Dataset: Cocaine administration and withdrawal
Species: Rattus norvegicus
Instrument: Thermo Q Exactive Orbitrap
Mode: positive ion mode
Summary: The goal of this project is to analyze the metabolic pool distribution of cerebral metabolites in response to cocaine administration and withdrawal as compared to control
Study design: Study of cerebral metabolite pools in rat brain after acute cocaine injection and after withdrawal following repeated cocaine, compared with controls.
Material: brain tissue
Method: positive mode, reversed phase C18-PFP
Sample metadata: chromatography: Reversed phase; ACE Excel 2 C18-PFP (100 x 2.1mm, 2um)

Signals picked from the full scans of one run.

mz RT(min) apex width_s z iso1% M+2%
847.6 0.64 4.8e4 4 - - -
728.8 0.64 4.7e4 2 1 75 -
819.7 0.64 4.7e4 3 - - -
772.7 0.64 4.6e4 3 - - -
944.5 0.64 4.5e4 3 - - -
433.7 0.64 4.4e4 2 - - -
780.6 0.64 4.1e4 3 - - -
923.9 0.64 4.1e4 3 - - -
719.3 0.64 4.1e4 3 - - -
734.9 0.64 4.0e4 3 1 57 -
970.5 0.64 3.7e4 2 - - -
851.4 0.64 3.5e4 3 - - -
725.8 0.64 3.3e4 3 - - -
486.8 0.64 3.0e4 8 - - -
875.6 0.64 2.7e4 5 - - -
340.8 0.65 8.7e4 1 - - -
292.8 0.65 8.6e4 1 - - -
523.8 0.65 8.4e4 2 - - -
272.9 0.65 7.6e4 3 - - -
130.2 0.65 7.5e4 3 - - -
555.5 0.65 5.8e4 3 - - -
361.9 0.65 5.2e4 3 - - -
840.3 0.65 4.8e4 4 - - -
967.5 0.65 4.6e4 4 1 93 -
951.6 0.65 4.3e4 4 1 70 -
453.9 0.65 4.1e4 3 - - -
781.7 0.65 3.5e4 5 - - -
887.3 0.65 3.5e4 3 - - -
659.3 0.65 3.3e4 4 - - -
786.0 0.65 3.1e4 2 - - -
898.4 0.65 3.0e4 4 - - -
675.0 0.65 2.8e4 6 - - -
768.1 0.65 2.7e4 3 - - -
431.0 0.65 6.2e4 1 - - -
314.8 0.65 3.1e4 2 - - -
244.9 0.65 2.3e4 5 - - -
362.7 0.66 8.0e4 2 1 12 -
270.0 0.66 7.8e4 2 - - -
306.0 0.66 5.2e4 3 - - -
412.9 0.66 3.1e4 5 - - -
312.1 0.66 3.1e4 3 - - -
328.7 0.66 5.7e4 1 - - -
276.3 0.66 3.8e4 3 - - -
180.2 0.67 9.9e4 2 - - -
174.2 0.67 6.3e4 2 - - -
252.2 0.67 5.9e4 3 - - -
313.0 0.67 5.6e4 3 - - -
327.0 0.67 4.7e4 2 - - -
319.0 0.67 2.4e4 3 - - -
378.1 0.68 8.8e4 3 1 14 -
349.0 0.68 8.1e4 2 - - -
355.8 0.68 8.1e4 3 - - -
374.1 0.68 7.1e4 2 - - -
333.2 0.68 5.3e4 4 - - -
225.4 0.68 4.5e4 2 - - -
220.0 0.68 2.6e4 4 - - -
269.5 0.68 2.4e4 2 - - -
314.0 0.68 2.2e4 3 1 27 -
202.0 0.68 8.1e4 4 - - -
356.2 0.68 7.7e4 2 - - -
481.8 0.68 7.2e4 2 - - -
343.8 0.68 6.2e4 2 - - -
472.1 0.68 4.0e4 3 - - -
226.0 0.68 3.8e4 2 - - -
345.8 0.68 3.5e4 2 - - -
338.1 0.68 2.9e4 2 - - -
458.5 0.69 8.1e4 2 1 16 -
187.1 0.69 7.9e4 4 - - -
345.2 0.69 7.7e4 2 - - -
352.8 0.69 7.1e4 3 1 24 -
361.0 0.69 7.0e4 3 - - -
152.2 0.69 6.7e4 4 - - -
194.9 0.69 6.7e4 6 - - -
383.8 0.69 6.4e4 2 1 23 -
471.8 0.69 6.4e4 3 - - -
268.1 0.69 5.7e4 2 - - -
376.7 0.69 5.1e4 2 - - -
464.6 0.69 4.2e4 2 - - -
245.5 0.69 2.7e4 2 - - -
348.0 0.69 2.4e4 5 - - -
465.1 0.69 2.1e4 3 - - -
214.0 0.70 9.9e4 3 1 14 -
261.1 0.70 7.8e4 3 - - -
159.1 0.70 6.5e4 2 - - -
233.1 0.70 2.9e4 2 - - -
386.9 0.70 2.7e4 2 - - -
432.7 0.70 5.0e4 3 - - -
262.1 0.70 3.8e4 4 - - -
489.9 0.70 2.6e4 2 - - -
538.6 0.71 9.2e4 4 - - -
529.9 0.71 7.7e4 2 1 24 -
131.1 0.71 7.3e4 3 - - -
880.1 0.71 5.8e4 4 - - -
522.6 0.71 5.6e4 2 - - -
636.8 0.71 3.2e4 2 - - -
507.9 0.71 2.5e4 3 - - -
294.3 0.71 2.5e4 1 - - -
271.0 0.71 2.4e4 3 - - -
514.9 0.72 8.3e4 2 1 23 -
880.5 0.72 6.3e4 2 - - -
684.2 0.72 6.3e4 3 - - -
455.0 0.72 6.0e4 3 1 21 -
282.9 0.72 5.1e4 2 - - -
774.7 0.72 4.8e4 2 1 32 -
699.0 0.72 4.7e4 2 - - -
676.3 0.72 2.9e4 3 - - -
879.6 0.72 2.9e4 2 - - -
698.0 0.72 2.7e4 3 - - -
434.8 0.72 2.6e4 2 - - -
423.0 0.72 2.6e4 2 1 40 -
538.0 0.72 2.2e4 3 - - -
195.9 0.72 9.1e4 2 - - -
446.0 0.72 6.5e4 2 - - -
796.8 0.72 6.3e4 2 1 30 -
666.8 0.72 6.3e4 1 - - -
282.1 0.72 4.9e4 4 - - -
134.1 0.72 3.9e4 6 - - -
643.5 0.72 3.0e4 3 - - -
200.2 0.72 2.9e4 5 - - -
177.2 0.72 2.9e4 4 - - -
796.0 0.72 2.8e4 3 - - -
402.9 0.72 2.2e4 2 - - -
786.2 0.72 2.1e4 2 - - -
176.0 0.73 8.2e4 3 - - -
342.3 0.73 7.8e4 2 - - -
555.3 0.73 3.1e4 6 - - -
302.9 0.73 3.0e4 4 - - -
563.7 0.73 2.7e4 4 - - -
661.6 0.74 7.3e4 3 1 28 -
382.9 0.74 4.4e4 2 - - -
319.4 0.74 3.3e4 4 - - -
393.7 0.74 3.2e4 4 - - -
457.1 0.74 3.2e4 4 - - -
741.7 0.74 3.1e4 2 - - -
580.5 0.74 3.0e4 2 1 22 -
239.1 0.74 6.7e4 2 - - -
661.0 0.74 5.0e4 2 - - -
993.1 0.74 2.3e4 3 - - -
126.0 0.75 4.9e4 5 - - -
207.2 0.75 4.5e4 4 - - -
944.5 0.75 3.3e4 2 - - -
699.9 0.75 2.7e4 3 - - -
620.1 0.75 2.7e4 4 - - -
237.3 0.75 2.4e4 4 - - -
213.1 0.75 2.3e4 6 - - -
896.6 0.75 2.3e4 2 - - -
238.1 0.76 5.7e4 9 - - -
417.0 0.76 2.8e4 4 - - -
283.9 0.76 2.4e4 2 - - -
161.2 0.76 6.0e4 3 - - -
318.7 0.76 2.9e4 3 - - -
235.1 0.77 6.5e4 2 1 20 -
694.5 0.77 2.7e4 2 - - -
266.1 0.78 5.9e4 4 - - -
247.1 0.78 5.7e4 8 - - -
426.9 0.78 5.1e4 2 - - -
555.6 0.78 4.5e4 2 - - -
369.6 0.78 4.0e4 2 - - -
276.2 0.78 2.9e4 5 - - -
450.8 0.78 2.8e4 2 - - -
605.9 0.78 2.7e4 2 - - -
220.2 0.78 2.5e4 3 - - -
352.2 0.78 2.2e4 4 - - -
370.0 0.78 3.8e4 2 - - -
524.8 0.78 3.6e4 2 - - -
596.8 0.78 2.6e4 2 1 34 -
856.5 0.79 7.1e4 4 1 19 -
508.2 0.79 5.4e4 2 - - -
556.0 0.79 2.7e4 5 - - -
805.8 0.79 2.2e4 4 - - -
775.5 0.80 5.6e4 4 1 47 -
428.8 0.80 5.4e4 2 1 28 -
428.1 0.80 3.5e4 2 - - -
325.0 0.80 6.0e4 3 - - -
678.9 0.80 4.5e4 3 1 40 -
203.1 0.81 7.2e4 2 - - -
162.4 0.81 3.9e4 3 - - -
990.7 0.81 3.3e4 2 1 40 -
564.9 0.81 2.4e4 2 - - -
384.0 0.82 7.1e4 2 - - -
486.0 0.82 6.8e4 3 - - -
503.7 0.82 6.5e4 3 - - -
306.1 0.83 3.5e4 2 - - -
577.5 0.83 3.5e4 2 - - -
189.1 0.84 4.0e4 2 - - -
212.1 0.85 6.3e4 2 - - -
123.1 0.85 6.0e4 3 - - -
196.0 0.86 3.1e4 6 - - -
391.1 0.86 2.9e4 2 1 32 -
130.2 0.87 7.7e4 3 - - -
129.2 0.87 9.9e4 2 - - -
135.1 0.87 4.8e4 6 - - -
351.2 0.87 4.6e4 3 1 23 -
251.2 0.87 3.5e4 2 - - -
648.8 0.89 6.8e4 2 - - -
267.2 0.90 7.3e4 2 1 20 -
143.1 0.90 4.9e4 5 - - -
720.1 0.90 2.3e4 3 1 34 -
249.1 0.90 6.7e4 3 1 18 -
337.1 0.90 2.9e4 3 1 34 13
212.2 0.91 5.2e4 2 - - -
248.1 0.91 2.9e4 11 - - -
80.3 0.91 2.3e4 12 - - -
391.1 0.92 3.5e4 3 - - -
103.2 0.92 3.4e4 46 - - -
194.1 0.92 2.8e4 3 - - -
214.1 0.92 2.7e4 2 - - -
514.8 0.92 2.6e4 2 - - -
256.2 0.92 5.8e4 2 - - -
224.1 0.92 3.2e4 16 - - -
141.2 0.92 3.1e4 3 - - -
416.1 0.92 3.0e4 2 - - -
206.1 0.92 2.7e4 4 - - -
239.1 0.92 2.5e4 3 - - -
154.2 0.93 8.6e4 2 - - -
348.2 0.93 4.9e4 2 1 21 5
683.3 0.93 4.7e4 2 - - -
320.2 0.93 2.8e4 3 - - -
207.2 0.94 7.8e4 2 1 20 -
456.0 0.94 4.3e4 2 1 38 -
231.1 0.94 2.3e4 5 - - -
534.1 0.95 5.7e4 2 - - -
720.0 0.95 3.2e4 2 - - -
693.5 0.95 2.9e4 4 - - -
401.7 0.95 2.4e4 3 - - -
247.2 0.95 2.9e4 3 - - -
305.1 0.95 2.3e4 3 - - -
178.0 0.96 8.7e4 3 - - -
234.2 0.96 6.5e4 3 - - -
360.6 0.96 4.3e4 2 - - -
486.9 0.97 8.9e4 2 1 18 -
177.4 0.97 3.4e4 2 - - -
285.9 0.97 3.0e4 4 - - -
318.9 0.97 2.7e4 2 - - -
297.8 0.97 2.2e4 3 - - -
311.9 0.97 7.1e4 2 - - -
648.7 0.97 5.3e4 3 1 27 -
425.0 0.98 4.1e4 2 1 23 16
212.1 0.99 7.9e4 2 - - -
157.2 0.99 6.6e4 2 - - -
265.2 0.99 4.0e4 3 - - -
233.2 0.99 3.1e4 4 - - -
219.1 1.00 7.0e4 3 - - -
180.1 1.00 4.5e4 6 - - -
149.1 1.00 2.3e4 7 - - -
242.5 1.00 2.2e4 2 - - -
173.1 1.00 2.2e4 4 - - -
946.0 1.00 3.5e4 2 1 46 -
148.1 1.01 6.5e4 3 - - -
837.7 1.01 4.4e4 3 - - -
839.1 1.01 2.4e4 1 1 35 -
217.1 1.02 9.5e4 3 - - -
104.2 1.02 8.0e4 3 - - -
926.8 1.03 6.4e4 4 1 39 25
245.1 1.03 6.2e4 2 - - -
182.0 1.03 4.6e4 7 - - -
810.9 1.04 9.1e4 2 1 25 9
641.6 1.04 5.1e4 2 1 29 -
882.1 1.04 3.4e4 4 1 45 -
454.2 1.04 3.2e4 3 1 29 -
857.4 1.04 2.2e4 3 1 31 -
227.5 1.05 5.2e4 3 - - -
164.1 1.05 4.1e4 6 - - -
855.7 1.05 4.0e4 3 1 54 -
837.2 1.05 2.8e4 3 - - -
300.3 1.05 2.7e4 3 - - -
252.2 1.06 5.1e4 2 - - -
230.0 1.06 2.7e4 3 - - -
666.3 1.06 2.2e4 3 - - -
338.9 1.07 9.3e4 2 1 32 -
324.2 1.07 5.1e4 3 1 22 -
332.2 1.07 4.6e4 2 1 36 -
261.9 1.07 3.9e4 2 - - -
246.2 1.07 3.1e4 2 - - -
167.1 1.08 5.7e4 7 - - -
331.7 1.08 3.6e4 2 - - -
192.2 1.08 3.3e4 2 - - -
352.9 1.08 7.9e4 2 1 31 -
997.3 1.08 5.4e4 3 - - -
674.5 1.08 2.6e4 2 - - -
933.4 1.08 2.6e4 2 1 75 -
843.9 1.08 2.6e4 4 - - -
506.6 1.08 2.4e4 2 - - -
857.9 1.08 2.4e4 3 1 45 -
941.9 1.08 2.3e4 2 - - -
369.9 1.08 2.2e4 1 - - -
369.1 1.08 2.1e4 2 - - -
840.1 1.09 8.2e4 2 1 65 28
176.1 1.09 7.8e4 2 - - -
671.6 1.09 6.2e4 2 - - -
336.2 1.09 5.2e4 3 - - -
261.1 1.09 4.7e4 2 - - -
839.2 1.09 4.3e4 2 - - -
933.1 1.09 4.0e4 3 1 49 -
932.0 1.09 3.2e4 3 - - -
160.2 1.09 3.1e4 5 - - -
756.5 1.09 3.1e4 2 1 41 -
980.9 1.10 5.6e4 1 - - -
924.6 1.10 3.6e4 3 - - -
925.1 1.10 3.6e4 2 - - -
916.9 1.10 3.4e4 2 - - -
107.2 1.10 9.5e4 2 - - -
655.7 1.10 7.6e4 2 - - -
327.7 1.10 4.8e4 3 - - -
908.5 1.10 3.4e4 2 1 68 -
244.3 1.10 2.4e4 3 - - -
823.1 1.10 2.4e4 2 - - -
213.0 1.11 7.5e4 2 - - -
487.7 1.11 4.8e4 3 - - -
136.2 1.11 4.6e4 2 - - -
349.9 1.11 3.8e4 3 1 35 -
838.7 1.11 3.8e4 4 - - -
824.9 1.11 3.6e4 2 1 22 -
983.4 1.11 2.9e4 1 1 72 -
349.1 1.11 2.9e4 3 - - -
320.7 1.11 2.8e4 1 - - -
900.2 1.11 2.7e4 2 1 39 29
930.9 1.11 2.7e4 2 - - -
939.7 1.11 2.5e4 3 - - -
899.1 1.11 2.2e4 3 - - -
304.2 1.11 9.2e4 2 - - -
533.5 1.11 8.1e4 1 1 22 -
984.1 1.11 4.6e4 2 1 36 -
365.6 1.11 3.8e4 2 - - -
485.6 1.11 3.4e4 2 - - -
301.0 1.11 2.8e4 2 - - -
823.7 1.11 2.5e4 3 - - -
303.1 1.11 2.3e4 3 - - -
261.1 1.13 7.7e4 2 1 28 -
289.0 1.13 5.4e4 2 1 30 -
286.1 1.13 4.2e4 2 1 26 -
454.1 1.13 3.5e4 3 1 28 -
972.8 1.13 3.0e4 3 1 72 -
316.8 1.13 2.5e4 2 - - -
273.0 1.14 6.2e4 1 - - -
215.2 1.14 4.7e4 2 - - -
250.1 1.14 4.7e4 2 - - -
275.1 1.14 3.1e4 1 - - -
305.0 1.14 3.1e4 1 - - -
300.2 1.14 2.3e4 4 - - -
804.0 1.14 2.3e4 2 - - -
224.1 1.14 6.7e4 8 - - -
113.2 1.14 5.7e4 3 - - -
227.8 1.14 4.8e4 3 - - -
247.3 1.14 4.6e4 2 - - -
360.1 1.14 2.9e4 2 - - -
189.1 1.14 2.5e4 3 - - -
94.2 1.16 8.0e4 4 - - -
216.1 1.16 2.3e4 5 - - -
88.2 1.16 5.4e4 5 - - -
164.1 1.16 3.7e4 8 - - -
194.2 1.16 2.3e4 4 - - -
105.2 1.18 4.6e4 12 - - -
80.3 1.19 8.2e4 6 - - -
585.6 1.20 3.0e4 3 1 29 -
319.2 1.20 2.3e4 4 - - -
603.4 1.20 2.2e4 3 1 57 -
286.4 1.21 8.3e4 2 1 17 -
167.1 1.21 3.9e4 11 - - -
594.2 1.21 3.0e4 3 1 33 -
576.7 1.22 3.9e4 3 - - -
372.0 1.22 3.2e4 3 - - -
227.4 1.22 2.9e4 5 - - -
577.5 1.22 2.5e4 3 - - -
657.4 1.22 5.5e4 2 - - -
236.0 1.22 3.0e4 4 - - -
677.5 1.22 3.0e4 2 1 39 -
324.0 1.22 2.5e4 4 - - -
209.1 1.22 2.4e4 7 - - -
211.0 1.22 2.3e4 8 - - -
258.1 1.23 9.3e4 3 - - -
675.3 1.23 9.0e4 3 1 30 -
649.5 1.23 7.1e4 2 - - -
204.1 1.23 4.7e4 6 - - -
648.8 1.23 4.5e4 3 - - -
144.3 1.23 2.8e4 9 - - -
175.1 1.23 2.6e4 7 - - -
684.4 1.23 2.6e4 3 - - -
685.3 1.23 2.5e4 3 - - -
738.2 1.24 6.0e4 2 - - -
740.7 1.24 3.3e4 4 - - -
460.1 1.24 2.9e4 2 - - -
262.2 1.24 2.7e4 3 - - -
248.2 1.24 2.2e4 4 - - -
837.7 1.25 7.3e4 3 1 18 22
729.9 1.25 6.7e4 3 1 60 -
810.9 1.25 6.4e4 3 - - -
765.6 1.25 5.0e4 2 - - -
208.1 1.25 3.0e4 5 - - -
985.0 1.25 2.9e4 3 - - -
406.1 1.25 2.6e4 2 1 42 -
815.6 1.25 2.3e4 3 1 39 18
811.5 1.25 5.9e4 2 1 23 -
905.1 1.25 3.5e4 3 - - -
846.6 1.25 3.2e4 3 1 32 -
892.5 1.25 2.5e4 2 1 59 -
432.4 1.25 2.2e4 2 - - -
82.5 1.25 2.2e4 2 - - -
896.7 1.26 9.6e4 3 - - -
360.2 1.26 8.6e4 2 - - -
